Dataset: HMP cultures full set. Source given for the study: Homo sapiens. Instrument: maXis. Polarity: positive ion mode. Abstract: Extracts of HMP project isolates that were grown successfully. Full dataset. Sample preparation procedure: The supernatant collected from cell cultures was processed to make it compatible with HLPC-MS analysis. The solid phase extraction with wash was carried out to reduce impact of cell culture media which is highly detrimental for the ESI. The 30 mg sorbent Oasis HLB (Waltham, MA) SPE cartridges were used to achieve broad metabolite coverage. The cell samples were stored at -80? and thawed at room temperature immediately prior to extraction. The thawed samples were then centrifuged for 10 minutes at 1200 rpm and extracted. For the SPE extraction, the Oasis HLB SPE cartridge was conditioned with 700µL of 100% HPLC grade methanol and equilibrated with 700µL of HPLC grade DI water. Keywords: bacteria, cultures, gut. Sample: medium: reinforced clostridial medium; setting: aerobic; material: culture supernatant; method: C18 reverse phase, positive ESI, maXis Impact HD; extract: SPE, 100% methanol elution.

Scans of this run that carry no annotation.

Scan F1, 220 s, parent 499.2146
VERY STRONG (over 60%): [499.214]
STRONG (25 to 60%): [299.106]
MEDIUM (5 to 25%): [120.092 136.077 154.073 167.920 178.887 180.964 184.121 189.132 211.105 217.130 243.066 281.081 288.123 301.112 305.041 306.175 308.976 309.128 309.242 317.132 319.079 343.187 375.712 377.098 379.194 395.171 398.977 433.071 449.256 455.181 457.949 477.227 480.236 497.213]

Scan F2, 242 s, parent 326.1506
VERY STRONG (over 60%): [280.148]
STRONG (25 to 60%): [167.060 281.148 326.152]
MEDIUM (5 to 25%): [107.086 129.052 133.032 142.999 154.066 159.101 170.984 185.072 185.134 193.120 195.065 196.915 204.032 213.074 257.106 263.147 283.113 283.148 286.112 286.958 305.027 308.135 309.029]
WEAK (up to 5%): [211.149 221.049 284.054 301.167 306.157 307.075]

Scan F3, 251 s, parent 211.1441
VERY STRONG (over 60%): [211.147]
MEDIUM (5 to 25%): [86.098 98.059 114.086 153.070 154.073]
WEAK (up to 5%): [108.085 141.028 143.998 159.006 166.126 170.913 183.154 188.088 209.133]

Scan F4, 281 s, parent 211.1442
VERY STRONG (over 60%): [211.146]
MEDIUM (5 to 25%): [86.097 98.059 99.067 114.093 155.162 183.152]
WEAK (up to 5%): [113.110 115.093 137.070 137.100 138.122 150.977 153.070 154.068 193.122]

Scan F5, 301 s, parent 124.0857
VERY STRONG (over 60%): [124.086]
MEDIUM (5 to 25%): [81.927 84.960 106.028 115.941]

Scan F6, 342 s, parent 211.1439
VERY STRONG (over 60%): [211.146]
MEDIUM (5 to 25%): [86.097 98.058 131.932 183.154]
WEAK (up to 5%): [96.995 113.083 119.062 139.090 155.152 164.082 169.104 185.071 188.116 191.055]

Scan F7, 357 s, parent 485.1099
VERY STRONG (over 60%): [485.106]
MEDIUM (5 to 25%): [156.843 223.068 264.073 299.932 407.180]
WEAK (up to 5%): [125.057 134.047 195.009 209.038 214.909 225.074 227.124 252.016 275.047 283.083 298.921 301.062 363.047 366.972 375.185 427.241 458.011 476.906 482.738 483.273]

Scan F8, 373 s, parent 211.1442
VERY STRONG (over 60%): [211.146]
MEDIUM (5 to 25%): [86.098 97.992 99.067 125.101 138.128 140.140 155.151 172.088 183.151 184.156]
WEAK (up to 5%): [114.088 137.027 154.074]

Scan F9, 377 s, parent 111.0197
VERY STRONG (over 60%): [79.000 88.005 97.010]
STRONG (25 to 60%): [83.994 87.004 98.000]
MEDIUM (5 to 25%): [80.052 84.991 96.932 99.005 101.010 106.009]

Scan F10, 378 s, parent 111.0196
VERY STRONG (over 60%): [88.004]
STRONG (25 to 60%): [87.004 97.008]
MEDIUM (5 to 25%): [79.000 79.995 83.994 89.001 98.007 98.997 106.011]

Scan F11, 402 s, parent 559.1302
VERY STRONG (over 60%): [559.129]
MEDIUM (5 to 25%): [183.075 225.057 286.004 374.104]
WEAK (up to 5%): [109.097 181.961 191.002 209.031 223.066 224.053 227.021 228.038 266.995 268.038 273.870 297.086 301.206 301.278 320.056 326.171 327.156 355.074 356.075 357.070 358.074 373.105 376.104 377.148 441.212 446.126 487.369 492.869 551.934 557.221 557.438]

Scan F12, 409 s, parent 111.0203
VERY STRONG (over 60%): [88.004 97.009]
STRONG (25 to 60%): [87.000 89.002 98.007 100.010]
MEDIUM (5 to 25%): [77.999 79.994 83.997 84.996 91.986 92.998 94.001 96.010 98.134 98.918 106.011 109.020]
